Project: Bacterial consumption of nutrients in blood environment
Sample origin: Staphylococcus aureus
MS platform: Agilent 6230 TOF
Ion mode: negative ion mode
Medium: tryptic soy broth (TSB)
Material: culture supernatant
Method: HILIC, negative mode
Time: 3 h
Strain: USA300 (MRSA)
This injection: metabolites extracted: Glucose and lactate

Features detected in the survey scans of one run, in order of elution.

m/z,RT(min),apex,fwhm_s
523.089,3.59,2.2e4,23
581.098,3.59,1.4e4,21
819.198,3.59,1.0e4,16
789.188,3.59,6.6e3,13
835.120,3.60,7.3e3,15
837.117,3.60,6.4e3,16
459.044,3.62,2.3e4,24
602.243,3.62,1.2e4,20
671.228,3.62,1.1e4,23
670.328,3.64,1.5e4,24
603.172,3.64,1.5e4,10
861.142,3.64,1.2e4,21
635.250,3.64,1.1e4,19
711.257,3.64,7.7e3,44
897.118,3.64,6.7e3,20
524.094,3.64,6.4e3,8
579.207,3.65,4.0e4,28
513.060,3.65,1.6e4,25
748.301,3.65,9.3e3,13
656.317,3.65,8.6e3,17
515.059,3.65,6.8e3,23
601.241,3.67,3.7e4,17
497.044,3.67,3.3e4,28
435.043,3.67,3.1e4,27
716.322,3.67,2.3e4,26
611.243,3.67,8.8e3,38
865.367,3.69,3.5e4,12
442.161,3.69,2.2e4,13
441.033,3.69,1.2e4,7
555.002,3.69,1.0e4,11
417.087,3.69,8.9e3,6
923.325,3.69,8.6e3,12
565.030,3.69,8.5e3,14
985.324,3.69,8.3e3,12
503.032,3.69,7.8e3,28
395.114,3.69,7.4e3,11
706.298,3.69,6.7e3,25
620.241,3.69,6.5e3,14
458.164,3.69,6.4e3,10
411.109,3.69,6.0e3,12
589.223,3.70,8.2e3,21
557.001,3.70,7.8e3,10
138.889,3.70,7.3e3,34
679.002,3.70,6.7e3,10
705.293,3.70,6.4e3,10
328.117,3.72,3.7e4,10
823.553,3.72,3.4e4,12
815.342,3.72,1.2e4,20
617.002,3.72,9.5e3,11
959.988,3.72,6.1e3,102
888.274,3.72,5.9e3,15
406.187,3.74,2.8e4,24
330.116,3.74,1.6e4,9
456.171,3.74,1.5e4,14
420.194,3.74,1.3e4,11
603.245,3.74,1.2e4,9
314.102,3.74,1.2e4,11
308.099,3.74,1.1e4,22
713.368,3.74,1.0e4,17
355.131,3.74,8.8e3,13
458.172,3.74,8.0e3,6
537.262,3.74,7.9e3,17
599.249,3.74,6.0e3,17
290.079,3.75,1.3e4,9
361.146,3.75,7.1e3,8
787.386,3.75,6.2e3,10
399.154,3.77,3.4e4,10
309.091,3.77,2.9e4,12
329.130,3.77,2.2e4,7
401.152,3.77,1.5e4,11
482.189,3.77,1.0e4,14
450.211,3.77,9.9e3,14
124.995,3.77,8.3e3,28
443.180,3.77,7.9e3,13
456.241,3.77,7.6e3,14
316.106,3.77,7.0e3,4
816.344,3.77,6.4e3,21
612.263,3.79,3.5e4,25
226.038,3.79,1.7e4,15
363.170,3.79,1.5e4,9
335.080,3.79,9.0e3,12
763.170,3.79,8.3e3,17
483.207,3.79,7.4e3,15
216.927,3.79,6.0e3,18
348.168,3.80,5.1e4,23
621.230,3.80,3.8e4,23
89.024,3.80,3.6e4,127
311.081,3.80,1.4e4,9
455.244,3.80,1.4e4,21
319.087,3.80,1.3e4,13
365.096,3.80,1.2e4,5
312.189,3.80,1.1e4,30
432.176,3.80,1.0e4,7
153.867,3.80,1.0e4,19
574.315,3.80,9.6e3,8
430.193,3.80,7.3e3,9
436.130,3.80,7.2e3,11
240.993,3.80,6.9e3,12
424.182,3.82,2.4e4,25
275.076,3.82,8.7e3,10
